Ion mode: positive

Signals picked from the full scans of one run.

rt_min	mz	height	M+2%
7.59	143.963	1.1e1	-
7.59	715.351	3.2e1	-
7.60	266.052	4.6e1	-
7.60	208.941	4.8e0	-
7.61	307.075	4.9e1	-
7.61	377.294	7.5e0	-
7.62	385.145	5.4e1	-
7.62	366.132	5.0e1	-
7.63	113.016	7.1e0	-
7.64	159.969	9.1e0	-
7.64	139.027	7.1e0	-
7.64	102.126	6.1e0	-
7.64	154.993	1.8e1	-
7.65	112.960	1.4e1	-
7.66	158.003	1.4e1	-
7.67	139.986	1.6e1	-
7.67	111.523	1.3e1	-
7.69	270.076	1.6e1	-
7.70	534.100	6.1e0	-
7.70	113.020	5.1e0	-
7.71	171.999	1.1e1	-
7.71	109.103	6.5e0	-
7.72	485.210	3.0e1	-
7.73	180.146	4.6e1	-
7.73	237.140	4.3e1	-
7.73	119.088	2.4e1	-
7.73	105.073	1.4e1	-
7.73	123.081	7.1e0	-
7.73	114.971	6.1e0	-
7.75	143.957	1.1e1	-
7.75	277.096	7.1e0	-
7.75	169.973	1.1e1	-
7.76	112.021	3.0e1	-
7.76	110.019	2.4e1	-
7.76	115.966	2.0e1	-
7.79	145.937	1.5e1	-
7.79	158.001	1.3e1	-
7.79	111.524	1.2e1	-
7.79	126.956	6.1e0	-
7.80	141.962	5.1e1	-
7.80	100.511	1.9e1	-
7.81	117.963	9.1e0	-
7.81	157.031	7.1e0	-
7.83	171.993	1.4e1	-
7.84	154.987	1.7e1	-
7.85	111.987	2.5e1	-
7.85	139.026	8.1e0	-
7.85	138.977	6.2e0	-
7.86	141.959	4.6e1	-
7.86	487.200	6.1e0	-
7.87	143.962	1.0e1	-
7.87	126.959	7.1e0	-
7.87	165.978	5.1e0	-
7.88	100.514	1.8e1	-
7.88	169.975	1.7e1	-
7.89	112.963	1.4e1	-
7.90	127.970	7.1e0	-
7.92	236.938	1.1e1	-
7.92	112.524	7.1e0	-
7.92	117.937	8.1e0	-
7.93	130.005	1.0e1	-
7.96	139.992	2.5e1	-
7.96	184.981	7.1e0	-
7.97	550.277	1.9e1	-
7.97	101.075	4.4e0	-
7.98	115.972	1.9e1	-
7.98	129.950	5.1e0	-
7.99	638.196	1.7e1	-
7.99	130.011	7.1e0	-
8.00	149.959	7.1e0	-
8.00	547.233	7.1e0	-
8.01	110.023	2.8e1	-
8.01	208.942	7.1e0	-
8.02	111.521	1.4e1	-
8.02	126.972	5.1e0	-
8.02	117.968	9.4e0	-
8.02	140.961	6.1e0	-
8.03	141.958	4.1e1	-
8.03	111.984	2.2e1	-
8.03	112.963	1.6e1	-
8.03	129.047	6.1e0	-
8.04	186.955	4.4e1	-
8.04	112.020	3.8e1	-
8.04	145.930	1.2e1	-
8.07	156.969	1.3e1	-
8.08	100.515	1.8e1	-
8.08	110.022	2.9e1	-
8.10	112.520	8.5e0	-
8.11	169.976	1.7e1	-
8.11	126.956	6.1e0	-
8.11	102.134	5.1e0	-
8.12	111.526	1.4e1	-
8.13	100.514	1.7e1	-
8.13	139.993	1.8e1	-
8.13	140.994	5.1e0	-
8.14	139.024	1.0e1	-
8.15	117.962	1.1e1	-
8.15	114.975	9.1e0	-
8.16	112.523	8.1e0	-
8.17	143.963	1.2e1	-
8.17	117.937	8.1e0	-
8.18	154.989	1.7e1	-
8.18	303.874	8.1e0	-
8.18	100.018	6.1e0	-
8.19	159.967	1.4e1	-
8.19	130.009	6.3e0	-
8.20	111.987	2.8e1	-
8.20	112.967	1.6e1	-
8.21	186.957	5.6e1	-
8.21	117.968	8.1e0	-
8.22	115.966	1.9e1	-
8.23	141.960	4.7e1	-
8.23	113.020	9.1e0	-
8.24	241.883	2.6e1	-
8.24	127.969	4.7e0	-
8.25	112.019	4.7e1	-
8.25	171.987	1.3e1	-
8.26	112.519	8.1e0	-
8.27	128.956	4.5e1	-
8.27	184.985	1.1e1	-
8.27	142.965	8.1e0	-
8.28	124.956	7.1e0	-
8.29	169.978	1.3e1	-
8.30	186.958	3.9e1	-
8.30	171.997	1.4e1	-
8.30	102.038	7.1e0	-
8.31	112.961	1.3e1	-
8.31	129.952	6.1e0	-
8.32	101.070	7.1e0	-
8.33	186.954	3.3e1	-
8.34	100.513	2.2e1	-
8.35	154.987	1.9e1	-
8.35	115.966	2.1e1	-
8.35	102.093	6.0e0	-
8.37	186.961	4.2e1	-
8.39	143.963	1.4e1	-
8.39	130.008	6.3e0	-
8.39	144.990	6.1e0	-
8.40	147.969	7.1e0	-
8.41	141.007	9.1e0	-
8.42	114.977	1.8e1	-
8.44	111.984	1.9e1	-
8.45	186.953	4.7e1	-
8.45	258.889	1.2e1	-
8.46	117.966	7.1e0	-
8.46	111.522	1.2e1	-
8.48	186.957	4.9e1	-
8.50	158.002	1.3e1	-
8.51	169.980	2.0e1	-
8.51	159.965	1.2e1	-
8.51	102.034	6.6e0	-
8.52	114.977	7.1e0	-
8.52	243.873	6.1e0	-
8.52	112.520	6.3e0	-
8.53	141.961	4.4e1	-
8.53	184.975	1.2e1	-
8.54	156.965	1.2e1	-
8.54	113.015	1.0e1	-
8.55	182.990	1.5e1	-
8.55	143.965	1.3e1	-
8.55	130.007	8.2e0	-
8.55	171.144	5.1e0	-
8.57	111.524	1.3e1	-
8.57	165.986	1.1e1	-
8.57	111.982	2.2e1	-
8.57	102.018	1.2e1	-
8.57	127.968	7.1e0	-
8.58	102.135	6.1e0	-
8.59	159.965	1.5e1	-
8.59	241.879	1.2e1	-
8.60	186.953	4.8e1	-
8.60	111.988	3.6e1	-
8.63	154.991	1.8e1	-
8.63	184.980	1.3e1	-
8.64	158.003	1.9e1	-
8.64	100.017	8.1e0	-
8.65	112.962	1.2e1	-
8.65	117.968	6.1e0	-
8.66	145.926	1.0e1	-
8.67	165.987	8.1e0	-
8.68	115.969	2.1e1	-
8.68	169.976	1.4e1	-
8.69	101.513	5.1e0	-
8.71	110.019	2.2e1	-
8.71	100.018	5.1e0	-
8.72	184.980	1.3e1	-
8.74	100.512	2.0e1	-
8.74	130.003	1.1e1	-
8.74	145.924	1.4e1	-
8.75	241.876	2.1e1	-
8.75	139.021	7.1e0	-
8.75	110.522	5.1e0	-
8.76	169.980	2.1e1	-
8.77	156.966	8.1e0	-
8.78	158.005	1.3e1	-
8.79	109.517	5.1e0	-
8.79	243.878	7.1e0	-
8.79	208.945	5.1e0	-
8.80	159.971	1.2e1	-
8.80	229.141	5.1e0	-
8.81	110.022	3.0e1	-
8.81	156.981	9.2e0	-
8.81	303.875	7.1e0	-
8.82	111.983	2.3e1	-
8.82	258.876	1.0e1	-
8.82	117.928	7.1e0	-
8.83	154.995	1.9e1	-
8.83	129.958	5.1e0	-
8.84	186.956	5.4e1	-
8.84	137.991	5.1e0	-
8.85	114.970	7.1e0	-
8.85	102.036	4.9e0	-
8.85	241.881	8.2e0	-
8.85	139.028	8.1e0	-
8.86	139.990	2.0e1	-
8.87	143.959	1.2e1	-
8.87	145.927	7.1e0	-
8.88	111.988	2.1e1	-
8.89	112.520	8.5e0	-
8.89	102.097	6.3e0	-
8.89	131.975	5.1e0	-
8.90	112.960	1.5e1	-
8.91	131.968	5.1e0	-
8.92	115.966	2.2e1	-
8.93	139.988	2.3e1	-
8.93	156.966	8.9e0	-
8.93	101.073	5.1e0	-
8.93	101.014	5.1e0	-
8.94	171.993	1.4e1	-
8.95	140.997	8.1e0	-
8.96	149.952	6.8e0	-
8.96	129.037	6.1e0	-
8.97	100.018	6.1e0	-
8.98	159.967	1.6e1	-
8.98	242.869	5.1e0	-
9.00	141.962	5.1e1	-
9.03	113.017	1.1e1	-
9.03	139.028	5.2e0	-
9.03	102.126	5.1e0	-
9.04	158.007	1.4e1	-
9.04	303.869	1.2e1	-
9.06	102.018	5.1e0	-
9.07	184.981	1.3e1	-
9.08	419.205	4.7e1	-
9.08	117.961	1.1e1	-
9.09	172.001	1.2e1	-
9.09	460.232	6.1e0	-
9.10	486.060	3.0e1	-
9.10	169.977	1.3e1	-
9.10	101.014	5.1e0	-
9.11	366.023	1.8e1	-
9.11	119.055	9.1e0	-
9.11	140.989	5.7e0	-
9.12	475.222	1.9e1	-
9.12	370.161	8.1e0	-
9.12	113.016	1.1e1	-
9.12	101.073	7.1e0	-
9.13	489.083	2.1e1	-
9.13	111.989	2.0e1	-
9.13	156.972	1.3e1	-
9.13	145.932	9.2e0	-
9.13	126.962	6.4e0	-
9.13	130.010	6.1e0	-
9.13	137.988	5.1e0	-
9.14	387.873	5.1e0	-
9.15	267.113	5.5e1	-
9.15	487.213	8.1e0	-
9.15	100.017	6.1e0	-
9.16	267.117	5.4e1	-
9.16	466.191	5.0e1	-
9.16	486.070	4.2e1	-
9.16	100.512	2.0e1	-
9.16	122.075	8.3e0	-
9.17	369.147	3.4e1	-
9.17	434.227	2.0e1	-
9.17	791.315	1.6e1	-
9.17	111.524	1.5e1	-
9.17	147.062	1.3e1	-
9.17	233.988	5.1e0	-
9.18	159.965	1.6e1	-
9.18	169.980	1.5e1	-
9.19	435.209	6.1e0	-
9.20	111.985	1.6e1	-
9.20	124.956	6.1e0	-
9.21	154.993	2.0e1	-
9.21	171.995	1.2e1	-
9.22	114.975	9.1e0	-
9.23	112.961	1.2e1	-
9.23	100.014	9.1e0	-
9.23	258.237	2.1e1	-
9.23	149.961	5.1e0	-
9.24	130.970	4.8e1	-
9.24	112.522	8.1e0	-
9.25	113.020	9.1e0	-
9.29	100.018	5.1e0	-
9.29	186.958	4.7e1	-
9.29	112.519	1.5e1	-
9.30	112.960	1.1e1	-
9.30	145.931	9.1e0	-
9.30	124.964	5.1e0	-
9.31	128.957	5.0e1	-
9.31	144.981	6.1e0	-
9.33	126.960	7.1e0	-
9.34	101.511	5.1e0	-
9.34	101.073	5.1e0	-
9.35	111.984	1.9e1	-
9.36	432.209	9.1e0	-
9.36	236.937	7.1e0	-
9.37	117.961	1.2e1	-
9.38	186.956	4.2e1	-
9.38	102.037	7.6e0	-
9.42	138.976	5.1e0	-
9.42	432.195	5.1e0	-
9.43	145.933	1.2e1	-
9.43	114.967	9.1e0	-
9.43	243.878	6.1e0	-
9.43	113.017	6.1e0	-
9.44	143.963	1.4e1	-
9.45	101.078	7.1e0	-
9.45	100.019	6.1e0	-
9.45	241.879	1.4e1	-
9.45	171.152	7.1e0	-
9.46	186.953	4.3e1	-
9.46	115.968	2.0e1	-
9.46	102.033	1.0e1	-
9.46	288.272	9.8e0	-
9.46	140.995	9.1e0	-
9.46	432.209	9.1e0	-
9.46	117.963	7.1e0	-
9.47	139.993	1.8e1	-
9.48	313.877	7.1e0	-
9.51	154.988	1.8e1	-
9.51	113.023	7.1e0	-
9.52	326.997	6.1e0	-
9.53	130.010	9.1e0	-
9.53	143.000	5.1e0	-
9.54	117.940	8.7e0	-
9.55	111.985	1.6e1	-
9.55	144.987	7.7e0	-
9.56	115.966	1.9e1	-
9.56	100.511	1.9e1	-
9.56	113.014	1.0e1	-
9.56	126.974	4.8e0	-
9.58	303.876	5.1e0	-
9.60	112.963	1.7e1	-
9.60	111.979	1.6e1	-
9.60	156.974	9.2e0	-
9.61	111.523	2.2e1	-
9.61	103.965	5.1e0	-
9.62	145.931	7.2e0	-
9.63	114.976	1.1e1	-
9.63	100.015	4.4e0	-
9.64	101.512	5.1e0	-
9.65	128.954	4.5e1	-
9.66	154.988	1.5e1	-
9.67	241.876	1.5e1	-
9.67	159.966	1.1e1	-
9.67	171.992	1.1e1	-
9.67	117.962	9.1e0	-
9.67	101.076	8.3e0	-
9.68	138.981	1.1e1	-
9.69	111.988	2.0e1	-
9.69	100.020	8.1e0	-
9.70	139.988	2.5e1	-
9.71	158.009	1.2e1	-
9.71	114.973	8.1e0	-
9.71	102.036	6.1e0	-
9.71	127.969	5.1e0	-
9.72	186.956	4.4e1	-
9.72	102.129	5.1e0	-
9.74	113.968	5.4e1	-
9.74	141.962	4.3e1	-
9.74	113.017	1.0e1	-
9.74	139.029	7.1e0	-
9.75	140.993	1.2e1	-
9.76	100.511	2.3e1	-
9.77	127.973	6.1e0	-
9.78	165.989	8.1e0	-
9.84	169.980	1.3e1	-
9.84	114.975	9.1e0	-
9.85	137.987	9.1e0	-
9.85	142.966	6.1e0	-
9.86	186.956	4.2e1	-
9.86	141.959	3.3e1	-
9.86	111.988	2.6e1	-
9.86	154.996	1.5e1	-
9.86	157.031	5.1e0	-
9.87	115.969	2.6e1	-
9.87	158.000	1.3e1	-
9.87	139.020	8.2e0	-
9.87	102.034	5.1e0	-
9.88	113.020	1.2e1	-
9.89	141.965	4.9e1	-
9.90	165.983	9.1e0	-
9.91	139.989	2.2e1	-
9.92	143.962	1.4e1	-
9.92	156.983	1.0e1	-
9.92	102.130	7.1e0	-
9.93	145.942	1.3e1	-
9.94	183.079	3.5e1	-
